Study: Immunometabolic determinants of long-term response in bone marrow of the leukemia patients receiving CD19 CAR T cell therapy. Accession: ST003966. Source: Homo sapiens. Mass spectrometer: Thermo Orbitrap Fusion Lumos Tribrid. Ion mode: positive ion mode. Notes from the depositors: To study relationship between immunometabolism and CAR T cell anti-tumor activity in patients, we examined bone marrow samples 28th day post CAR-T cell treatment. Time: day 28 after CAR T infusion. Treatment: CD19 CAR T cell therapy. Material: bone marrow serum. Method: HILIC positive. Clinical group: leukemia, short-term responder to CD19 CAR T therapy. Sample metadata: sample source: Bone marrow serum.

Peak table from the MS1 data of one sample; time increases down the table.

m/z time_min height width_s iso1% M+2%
375.3258 1.38 3.5e5 3 - -
451.3418 1.38 3.5e5 6 - -
592.4662 1.38 3.4e5 6 - -
526.4103 1.38 3.4e5 4 - -
417.3729 1.38 3.4e5 4 - -
405.2997 1.38 3.3e5 5 - -
137.1325 1.38 3.3e5 3 - -
259.2055 1.38 2.9e5 5 - -
480.3678 1.38 2.7e5 5 - -
377.2684 1.38 2.6e5 6 - -
399.3258 1.38 2.4e5 3 - -
361.3098 1.38 1.9e5 4 - -
118.0651 1.39 1.9e6 8 - -
501.3941 1.39 1.3e6 5 26 -
517.3886 1.39 1.1e6 6 40 -
266.1656 1.39 1.0e6 18 - -
535.3987 1.39 1.0e6 11 33 -
477.3937 1.39 9.6e5 6 30 -
473.3626 1.39 7.4e5 6 - -
483.3676 1.39 6.9e5 4 - -
509.3827 1.39 6.4e5 4 - -
112.0757 1.39 6.0e5 28 - -
387.3259 1.39 6.0e5 5 - -
460.2037 1.39 5.7e5 22 - -
312.1149 1.39 5.5e5 14 - -
121.0648 1.39 4.8e5 60 - -
264.1760 1.39 4.8e5 22 - -
195.1379 1.39 4.2e5 9 - -
479.3367 1.39 4.1e5 6 - -
371.0429 1.39 3.9e5 6 - -
461.3260 1.39 3.8e5 7 - -
275.2008 1.39 3.4e5 7 - -
427.3206 1.39 3.3e5 3 - -
505.3509 1.39 2.9e5 11 - -
449.3260 1.39 2.5e5 6 - -
317.2476 1.39 2.3e5 5 - -
379.2843 1.40 1.8e6 4 20 -
114.0913 1.40 1.7e6 23 - -
223.1694 1.40 1.3e6 11 - -
537.4145 1.40 1.2e6 8 - -
505.4250 1.40 1.1e6 8 26 -
556.4567 1.40 1.1e6 4 - -
405.3365 1.40 7.5e5 5 - -
400.2543 1.40 6.1e5 11 - -
151.1117 1.40 5.8e5 8 - -
221.1537 1.40 5.6e5 12 - -
356.1681 1.40 5.4e5 5 - -
407.3156 1.40 5.2e5 5 - -
485.4004 1.40 4.3e5 6 - -
423.3468 1.40 4.3e5 2 - -
343.2629 1.40 4.1e5 3 - -
563.4290 1.40 4.0e5 9 - -
347.2943 1.40 3.9e5 6 - -
511.3987 1.40 3.7e5 9 - -
441.3572 1.40 3.6e5 6 - -
554.4408 1.40 3.5e5 6 - -
361.2738 1.40 3.3e5 4 - -
500.3955 1.40 3.2e5 8 - -
363.2530 1.40 2.8e5 6 - -
471.3464 1.40 2.7e5 4 - -
523.4346 1.41 1.7e6 6 43 -
541.4455 1.41 8.7e5 5 - -
328.2332 1.41 5.9e5 4 - -
533.3833 1.41 4.9e5 7 - -
169.1222 1.41 4.3e5 7 - -
363.1804 1.41 2.4e5 10 - -
551.3933 1.41 2.3e5 7 - -
277.1545 1.41 2.2e5 18 - -
219.0765 1.42 1.3e6 13 - -
166.0498 1.42 1.1e6 4 - -
487.3991 1.42 9.5e5 4 - -
97.0760 1.42 8.2e5 45 - -
104.9923 1.42 4.9e5 5 - -
427.1670 1.42 4.7e5 17 - -
425.3629 1.42 4.3e5 3 - -
407.3523 1.42 4.1e5 3 - -
391.1670 1.42 3.6e5 3 - -
261.1600 1.42 3.6e5 21 - -
336.3261 1.42 3.1e5 87 - -
287.1101 1.42 2.4e5 10 - -
241.0976 1.42 2.3e5 3 - -
313.2373 1.43 5.9e5 4 - -
248.1282 1.43 4.6e5 19 - -
230.1401 1.43 4.3e5 19 - -
328.1098 1.43 4.1e5 15 - -
258.2064 1.43 4.0e5 104 - -
247.0883 1.43 3.9e5 8 - -
311.2219 1.43 3.8e5 3 - -
96.0443 1.43 3.4e5 5 - -
244.0886 1.43 3.2e5 4 - -
126.0913 1.44 1.2e6 9 - -
243.1128 1.44 1.2e6 3 - -
416.2282 1.44 6.4e5 2 - -
128.1069 1.44 5.6e5 22 - -
132.0444 1.45 1.7e6 3 - -
144.1019 1.45 1.2e6 3 - -
158.0600 1.45 9.9e5 4 - -
128.0706 1.45 4.2e5 5 - -
330.2640 1.45 3.4e5 3 - -
322.2954 1.45 2.9e5 14 - -
352.3061 1.45 2.9e5 15 - -
154.0500 1.45 1.9e5 7 - -
74.0964 1.46 1.8e6 23 - -
102.1277 1.46 1.1e6 18 - -
313.1548 1.46 8.6e5 3 - -
481.3512 1.46 7.5e5 10 - -
179.1179 1.46 4.2e5 6 - -
97.0396 1.46 3.9e5 5 - -
599.2857 1.46 3.9e5 3 - -
292.1182 1.46 3.1e5 18 - -
109.0648 1.46 2.3e5 23 - -
198.1488 1.46 2.3e5 11 - -
156.1018 1.46 1.9e5 4 - -
339.1336 1.46 1.9e5 11 - -
294.1338 1.47 1.4e6 100 22 -
498.3788 1.47 5.1e5 5 - -
267.1423 1.47 2.6e5 9 - -
664.4570 1.47 2.5e5 48 - -
461.2070 1.47 2.4e5 14 - -
320.1315 1.47 2.3e5 3 - -
221.1648 1.47 2.0e5 10 - -
537.1912 1.47 1.8e5 8 - -
208.1697 1.48 4.1e5 15 - -
459.3679 1.48 4.0e5 5 - -
264.1429 1.48 3.8e5 10 - -
205.1336 1.48 3.6e5 3 - -
314.2175 1.48 3.5e5 3 - -
156.1383 1.48 2.4e5 4 - -
373.1394 1.48 2.1e5 3 - -
153.0910 1.48 2.0e5 6 - -
236.1283 1.48 1.7e5 6 - -
416.2644 1.49 3.9e5 50 - -
135.0440 1.49 2.7e5 5 - -
147.0633 1.49 2.3e5 14 - -
98.0600 1.49 1.9e5 4 - -
196.1260 1.49 2.5e5 15 - -
181.0972 1.49 1.7e5 3 - -
244.1908 1.50 1.8e6 4 11 -
124.0869 1.50 1.6e6 2 - -
118.0862 1.50 5.4e5 13 - -
485.3823 1.50 4.9e5 5 - -
148.0968 1.50 4.7e5 25 - -
147.0552 1.50 4.6e5 11 - -
198.1853 1.50 4.0e5 10 - -
265.1797 1.50 2.3e5 6 - -
466.3604 1.51 2.2e5 6 - -
492.3766 1.51 2.1e5 10 - -
111.0804 1.51 1.7e5 7 - -
663.4535 1.52 5.5e5 64 - -
79.0212 1.52 4.5e5 6 - -
235.1985 1.52 2.9e5 6 - -
506.2744 1.52 2.2e5 5 - -
371.2274 1.52 2.1e5 4 - -
110.0600 1.52 2.0e5 22 - -
358.2438 1.52 1.8e5 4 - -
165.0911 1.52 1.7e5 5 - -
455.3525 1.52 1.7e5 4 - -
178.2898 1.53 7.7e5 3 - -
432.2804 1.53 6.9e5 7 - -
187.1441 1.53 4.2e5 7 - -
227.1838 1.53 3.5e5 9 - -
294.2065 1.53 2.3e5 18 - -
148.0393 1.54 1.2e6 6 - -
291.1956 1.54 2.8e5 17 - -
360.2380 1.54 2.3e5 20 - -
583.2545 1.55 1.2e6 12 - -
222.1127 1.55 3.9e5 21 - -
89.0597 1.55 2.4e5 16 - -
347.1601 1.56 1.3e6 6 18 -
151.0965 1.56 8.0e5 11 - -
138.0913 1.56 6.8e5 23 - -
476.3063 1.56 3.4e5 4 - -
214.1800 1.56 2.4e5 8 - -
133.0859 1.56 1.9e5 11 - -
136.0618 1.56 1.8e5 57 - -
124.0869 1.57 1.9e6 7 - -
249.1850 1.57 1.7e6 10 17 -
189.0482 1.57 3.9e5 2 - -
188.0666 1.57 3.9e5 2 - -
104.9923 1.57 3.5e5 12 - -
267.1953 1.57 3.0e5 17 - -
261.1309 1.57 2.5e5 8 - -
224.1758 1.57 1.9e5 31 - -
239.1489 1.58 1.9e6 6 - -
231.0725 1.58 3.8e5 3 - -
256.1756 1.58 3.5e5 5 - -
156.0404 1.58 2.8e5 2 - -
120.0808 1.58 2.6e5 6 - -
391.0579 1.58 2.5e5 5 - -
263.1645 1.58 1.8e5 16 - -
213.0982 1.59 1.1e6 9 - -
182.0691 1.59 4.8e5 3 - -
212.1645 1.59 3.9e5 4 - -
124.0505 1.59 3.8e5 5 - -
314.1501 1.59 3.7e5 9 - -
197.0669 1.59 3.5e5 5 - -
185.1034 1.59 3.4e5 8 - -
359.1212 1.59 2.9e5 2 - -
182.0811 1.59 2.7e5 6 - -
705.5820 1.59 2.4e5 15 - -
230.1751 1.59 2.2e5 3 - -
156.1131 1.60 5.2e5 36 - -
219.0571 1.60 4.7e5 83 - -
115.0502 1.60 2.1e5 7 - -
403.1363 1.60 1.8e5 19 - -
300.2018 1.61 9.3e5 5 - -
196.0969 1.61 5.0e5 6 - -
573.3648 1.61 3.3e5 3 - -
154.0862 1.61 3.3e5 6 - -
283.1752 1.62 7.0e5 5 - -
428.3736 1.62 2.6e5 25 - -
102.1277 1.63 1.3e6 10 - -
424.3423 1.63 1.0e6 43 - -
357.2789 1.63 9.6e5 4 33 -
547.3582 1.63 6.2e5 34 - -
676.5466 1.63 3.9e5 21 - -
729.5898 1.63 3.0e5 12 38 -
316.1177 1.63 2.1e5 7 - -
178.0899 1.63 1.9e5 3 - -
139.1230 1.64 1.0e6 21 - -
462.2024 1.64 5.3e5 39 - -
410.3269 1.64 2.5e5 3 - -
134.0600 1.64 2.3e5 25 - -
130.0864 1.64 2.2e5 21 - -
169.0972 1.64 1.8e5 8 - -
542.3231 1.65 1.1e6 49 32 -
220.1333 1.65 1.0e6 60 - -
547.2185 1.65 6.9e5 15 40 -
166.0863 1.65 2.5e5 8 - -
344.2278 1.66 1.3e6 5 21 -
568.3393 1.66 1.2e6 42 36 -
426.3579 1.66 1.1e6 33 - -
130.1590 1.66 8.7e5 24 - -
143.1179 1.66 3.2e5 7 - -
478.3281 1.66 1.9e5 13 - -
152.0473 1.66 1.8e5 30 - -
701.5586 1.67 1.2e6 25 - -
526.3768 1.67 7.2e5 49 - -
400.3421 1.67 6.1e5 32 - -
327.2015 1.67 5.4e5 5 - -
371.2273 1.67 3.3e5 6 - -
689.5586 1.67 2.8e5 24 39 -
406.0260 1.67 2.0e5 10 - -
332.1494 1.67 2.0e5 13 - -
198.1124 1.67 1.8e5 10 - -
175.0341 1.67 1.8e5 3 - -
546.3545 1.68 1.7e6 45 - -
126.0913 1.68 1.6e6 6 - -
480.3445 1.68 7.0e5 25 - -
207.1105 1.68 4.2e5 7 - -
482.4048 1.68 1.9e5 18 - -
703.5739 1.69 1.9e6 24 46 -
388.2541 1.69 1.6e6 5 20 -
102.1277 1.69 1.3e6 5 - -
282.1237 1.69 4.2e5 4 - -
147.0764 1.69 3.9e5 5 - -
570.3544 1.69 3.5e5 22 39 -
550.6281 1.69 2.6e5 6 - -
673.5272 1.69 2.5e5 27 - -
98.0600 1.69 2.1e5 10 - -
213.1134 1.69 2.1e5 15 - -
396.1989 1.69 1.8e5 6 - -
522.2231 1.69 1.7e5 7 - -
452.3948 1.69 1.7e5 6 - -
427.3609 1.69 3.8e5 20 - -
485.3582 1.69 3.8e5 22 - -
192.1747 1.69 2.2e5 42 - -
413.2170 1.69 1.8e5 27 - -
125.0903 1.70 1.8e5 28 - -
548.3694 1.70 1.8e5 11 - -
425.3455 1.71 3.5e5 29 - -
208.1331 1.71 2.4e5 5 - -
243.6847 1.71 2.1e5 11 - -
208.1525 1.72 8.0e5 14 - -
173.1284 1.72 4.0e5 9 - -
432.2803 1.73 9.3e5 6 24 -
227.1390 1.73 2.4e5 7 - -
165.0659 1.73 2.3e5 8 - -
291.1454 1.73 2.0e5 8 - -
342.2461 1.73 1.9e5 9 - -
367.2376 1.73 1.8e5 7 - -
84.0637 1.73 1.8e5 23 - -
243.1828 1.74 5.4e5 13 - -
219.1745 1.74 2.5e5 13 - -
171.0553 1.74 2.4e5 29 - -
294.2065 1.74 2.1e5 4 - -
519.3261 1.75 2.7e5 22 - -
290.2691 1.75 2.3e5 14 - -
261.0872 1.75 2.0e5 23 - -
163.0753 1.75 1.9e5 4 - -
194.1175 1.76 1.0e6 65 - -
99.0553 1.76 5.3e5 56 - -
102.0549 1.76 2.3e5 11 - -
168.0655 1.76 2.3e5 18 - -
214.1801 1.76 1.8e5 11 - -
476.3065 1.77 4.5e5 8 - -
210.0091 1.77 2.4e5 9 - -
102.1277 1.78 1.4e6 5 - -
238.1438 1.78 1.0e6 75 - -
178.2875 1.78 7.8e5 2 - -
213.1233 1.78 3.9e5 10 - -
301.0896 1.78 2.2e5 29 - -
230.0040 1.78 2.0e5 4 - -
350.3264 1.78 1.8e5 11 - -
272.1500 1.79 1.9e5 31 - -
606.2853 1.79 1.9e5 40 - -
156.0682 1.80 3.0e5 13 - -
463.2326 1.80 2.7e5 22 - -
264.1465 1.81 3.5e5 40 - -
84.0808 1.81 1.8e5 53 - -
124.0869 1.82 1.8e6 3 - -
107.0491 1.82 1.3e6 29 - -
329.1496 1.82 9.3e5 40 - -
178.2893 1.82 6.7e5 2 - -
484.2539 1.82 6.2e5 65 - -
478.1970 1.82 2.8e5 18 - -
286.0978 1.82 2.5e5 41 - -
297.1235 1.82 2.3e5 12 - -
125.1073 1.83 2.0e6 5 - -
157.0760 1.83 1.7e6 23 - -
102.1277 1.83 1.4e6 13 8 -
131.0684 1.83 2.5e5 15 - -
246.1524 1.83 1.9e5 25 - -
124.0868 1.86 1.6e6 3 - -
578.2542 1.86 3.5e5 38 - -
232.9982 1.87 2.2e5 21 - -
265.1564 1.87 1.9e5 7 - -
178.2870 1.88 6.0e5 4 - -
150.0994 1.88 2.0e5 31 - -
127.0866 1.88 1.7e5 15 - -
120.0444 1.89 3.3e5 26 - -
158.0794 1.89 2.5e5 4 - -
152.0706 1.89 2.4e5 32 - -
198.1488 1.89 2.2e5 63 - -
394.3527 1.89 2.0e5 43 - -
294.2065 1.89 1.7e5 30 - -
130.1590 1.90 8.7e5 31 - -
229.0038 1.91 1.1e6 82 - -
124.0869 1.91 1.6e6 10 - -
330.1571 1.91 6.3e5 53 - -
250.1439 1.91 2.0e5 33 - -
97.0760 1.92 6.6e5 6 - -
203.0815 1.92 4.9e5 21 - -
264.1761 1.92 3.5e5 35 - -
250.0253 1.92 3.1e5 56 - -
376.2328 1.92 3.0e5 22 - -
293.1751 1.92 1.9e5 8 - -
537.1914 1.93 2.4e5 32 - -
254.0177 1.93 2.0e5 56 - -
602.2545 1.93 1.9e5 37 - -
402.2636 1.93 1.7e5 14 - -
172.0869 1.94 3.5e5 32 - -
186.9945 1.94 3.0e5 12 - -
318.1337 1.94 2.3e5 7 - -
463.2058 1.95 1.8e5 14 - -
193.1628 1.97 3.5e5 14 - -
204.0655 1.97 2.1e5 23 - -
136.0393 1.98 9.9e5 10 - -
154.0630 1.98 2.2e5 14 - -
227.2006 1.99 2.5e5 5 - -
124.0757 1.99 2.4e5 46 - -
308.2796 1.99 2.3e5 57 - -
99.0440 1.99 2.1e5 17 - -
461.2071 1.99 1.9e5 78 - -
225.0065 2.00 1.2e6 13 10 -
96.0443 2.00 1.2e6 3 - -
174.0788 2.00 7.6e5 20 - -
178.2872 2.00 7.6e5 3 - -
115.0502 2.00 4.8e5 18 - -
242.0330 2.00 3.0e5 10 - -
174.1489 2.00 2.8e5 17 - -
145.0496 2.01 9.9e5 13 - -
108.0444 2.02 6.6e5 9 - -
284.1113 2.02 2.4e5 12 - -
255.1128 2.03 1.5e6 30 22 -
107.0491 2.03 1.4e6 4 - -
160.0968 2.03 5.9e5 9 - -
289.2568 2.03 3.2e5 37 - -
218.1541 2.03 2.7e5 45 - -
322.0251 2.03 2.5e5 10 - -
233.0923 2.03 2.5e5 25 - -
174.0550 2.03 2.4e5 25 - -
189.0659 2.03 2.2e5 25 - -
153.0732 2.03 1.9e5 5 - -
142.0863 2.03 1.7e5 22 - -
102.1277 2.04 1.4e6 6 - -
97.0760 2.04 9.1e5 9 - -
264.1429 2.04 4.6e5 41 - -
311.1855 2.04 1.9e5 29 - -
482.4047 2.04 1.9e5 19 - -
319.2843 2.04 1.7e5 17 - -
183.1129 2.05 3.3e5 13 - -
412.3212 2.05 2.5e5 4 - -
339.1430 2.05 2.4e5 15 - -
162.0761 2.05 2.1e5 16 - -
121.1012 2.05 1.9e5 25 - -
363.1802 2.05 1.9e5 33 - -
107.0491 2.06 1.4e6 11 10 -
179.1179 2.06 4.3e5 15 - -
175.0342 2.06 2.3e5 7 - -
